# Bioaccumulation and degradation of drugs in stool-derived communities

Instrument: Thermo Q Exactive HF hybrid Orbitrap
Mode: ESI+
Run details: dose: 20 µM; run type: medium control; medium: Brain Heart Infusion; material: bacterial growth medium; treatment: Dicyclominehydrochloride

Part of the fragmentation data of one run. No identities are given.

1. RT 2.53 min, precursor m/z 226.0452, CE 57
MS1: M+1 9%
>40%: 226.0452
<10%: 110.0715; 117.9876; 90.9772

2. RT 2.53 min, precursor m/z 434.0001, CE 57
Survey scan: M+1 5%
>40%: 162.0503
10-40%: 298.0250
<10%: 230.0386; 138.0530; 70.0659; 90.9776

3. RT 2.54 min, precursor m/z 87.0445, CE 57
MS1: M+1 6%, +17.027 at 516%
>40%: 87.0445
10-40%: 70.0375
<10%: 69.0341; 70.0737

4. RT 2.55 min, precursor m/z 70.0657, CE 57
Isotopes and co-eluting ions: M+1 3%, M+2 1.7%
>40%: 70.0657
<10%: 68.0501

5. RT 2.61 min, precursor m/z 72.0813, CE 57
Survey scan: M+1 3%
>40%: 55.0548; 72.0813; 57.0579
10-40%: 56.0501
<10%: 53.0392

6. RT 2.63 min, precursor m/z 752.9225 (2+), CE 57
>40%: 852.4828; 215.1391
10-40%: 653.3619; 226.1188; 635.3511; 453.2458; 115.0868; 340.1617; 853.4856; 638.3513; 636.3374; 1290.7064
<10%: 183.1494; 211.1440

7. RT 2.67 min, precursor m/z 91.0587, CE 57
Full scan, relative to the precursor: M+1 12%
>40%: 91.0592
10-40%: 84.7416; 72.9047; 74.6520; 81.7711; 73.6604; 66.7671; 75.7245; 61.9627

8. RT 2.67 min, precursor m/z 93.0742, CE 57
>40%: 93.0743
10-40%: 90.3600; 72.2356; 52.9097; 55.1094; 56.1081

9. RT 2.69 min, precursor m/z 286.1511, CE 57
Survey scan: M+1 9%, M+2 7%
>40%: 286.1497
10-40%: 181.0973; 84.0449; 209.0922; 70.0657; 227.1030
<10%: 98.0605; 139.0503; 269.1241; 136.0758; 68.0499; 56.0500; 71.0497; 138.0907

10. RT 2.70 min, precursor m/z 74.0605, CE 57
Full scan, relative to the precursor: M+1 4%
>40%: 56.0501; 74.0606; 57.0341

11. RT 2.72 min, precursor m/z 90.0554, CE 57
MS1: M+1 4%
>40%: 90.0553
10-40%: 71.3488; 81.4013; 68.7648

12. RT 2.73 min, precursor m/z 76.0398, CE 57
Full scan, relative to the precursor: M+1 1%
>40%: 76.0399
<10%: 54.5560; 57.1375

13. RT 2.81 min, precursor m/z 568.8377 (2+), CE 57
>40%: 230.1137
10-40%: 907.5612; 84.0813; 226.1188; 84.0449; 115.0869; 86.0969; 680.3981; 908.5658; 129.1025
<10%: 213.0872; 198.1237; 808.4929; 879.5684

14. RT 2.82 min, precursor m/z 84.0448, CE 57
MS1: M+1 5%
>40%: 84.0449; 56.0501
<10%: 77.9600

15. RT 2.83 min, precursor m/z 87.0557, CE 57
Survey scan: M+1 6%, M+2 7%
>40%: 70.0293
10-40%: 87.0558

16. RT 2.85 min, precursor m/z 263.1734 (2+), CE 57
>40%: 70.0657; 86.0968; 157.1337; 341.2184
10-40%: 244.1658; 84.0812; 147.1130; 185.1286
<10%: 129.1024; 69.0704; 130.0865; 98.0604; 171.1125; 342.2214

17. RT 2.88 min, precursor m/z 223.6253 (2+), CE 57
>40%: 70.0657; 84.0813; 56.0501; 104.0532; 61.0113
10-40%: 244.1658; 129.1025; 74.0606; 199.6237; 315.2032; 147.1129; 175.0900; 130.0862; 130.0689

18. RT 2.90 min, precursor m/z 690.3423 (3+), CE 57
>40%: 428.2139; 821.9064; 821.4056; 822.4061; 748.3718; 747.8708
10-40%: 235.1190; 269.1069; 323.1712; 682.3514; 331.1614; 748.8726; 969.4717; 226.1184

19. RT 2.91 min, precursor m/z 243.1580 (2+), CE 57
>40%: 86.0969; 70.0657
10-40%: 84.0812; 355.1973; 84.0448; 69.0705
<10%: 354.2135; 131.1180; 83.0609; 147.1129; 129.1023; 130.0865; 56.0501; 243.1577

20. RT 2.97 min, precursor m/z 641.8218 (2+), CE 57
>40%: 110.0716; 314.1710; 641.8218; 969.4721
10-40%: 269.1068; 217.1186; 970.4735; 235.1190; 93.0451; 397.1653; 485.2396; 533.7661; 759.3358
<10%: 166.0612

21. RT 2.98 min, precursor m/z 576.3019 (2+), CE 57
>40%: 110.0716; 314.1711; 576.3016; 838.4319
10-40%: 217.1186; 84.0449; 83.0608; 235.1190; 266.1248; 155.0928; 93.0451; 419.7194
<10%: 468.2468; 101.0715

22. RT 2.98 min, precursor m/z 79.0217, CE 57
>40%: 63.9983; 79.0217
10-40%: 61.0112
<10%: 62.0191; 62.9906

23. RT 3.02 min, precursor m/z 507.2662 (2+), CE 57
>40%: 507.2659; 110.0716
10-40%: 84.0813; 244.1659; 83.0609; 129.1025
<10%: 93.0452; 770.3646; 748.3694; 266.1616; 147.1128; 84.0450; 130.0865; 876.4676

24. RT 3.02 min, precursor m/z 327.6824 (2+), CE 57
>40%: 84.0813; 110.0716
10-40%: 327.6823; 319.1690; 83.0609; 56.0501; 86.0969; 129.1024; 93.0452
<10%: 70.0657; 227.1141; 84.0448; 526.2629; 274.6446

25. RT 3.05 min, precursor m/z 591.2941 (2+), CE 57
>40%: 591.2933; 110.0715
10-40%: 332.1454; 84.0812; 850.4409; 83.0609; 223.1555; 84.0449; 129.1025; 178.1339
<10%: 95.0606; 93.0451; 251.1502; 86.0968

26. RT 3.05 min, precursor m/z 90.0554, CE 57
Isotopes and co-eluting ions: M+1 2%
>40%: 90.0555; 72.0814
10-40%: 60.5121; 61.4469; 59.8207

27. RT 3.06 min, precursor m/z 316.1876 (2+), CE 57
>40%: 110.0716
10-40%: 70.0657; 84.0812; 156.0770; 316.1882; 83.0608; 93.0451; 129.1025
<10%: 56.0501; 494.3097; 235.1197; 458.2871; 183.1495; 86.0969

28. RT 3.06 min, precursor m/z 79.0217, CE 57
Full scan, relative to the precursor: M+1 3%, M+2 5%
>40%: 63.9983; 79.0217
10-40%: 61.0112
<10%: 62.0191; 62.9905

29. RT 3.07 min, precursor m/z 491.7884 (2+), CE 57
>40%: 491.7882
10-40%: 100.0761; 84.0813; 110.0717; 86.0969; 425.7609
<10%: 483.2758; 70.0657; 197.1285; 83.0610; 176.1187; 93.0452; 85.0527; 84.0448

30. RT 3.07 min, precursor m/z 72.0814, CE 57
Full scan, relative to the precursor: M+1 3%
>40%: 55.0549; 72.0813; 57.0579
10-40%: 56.0501
<10%: 53.0393
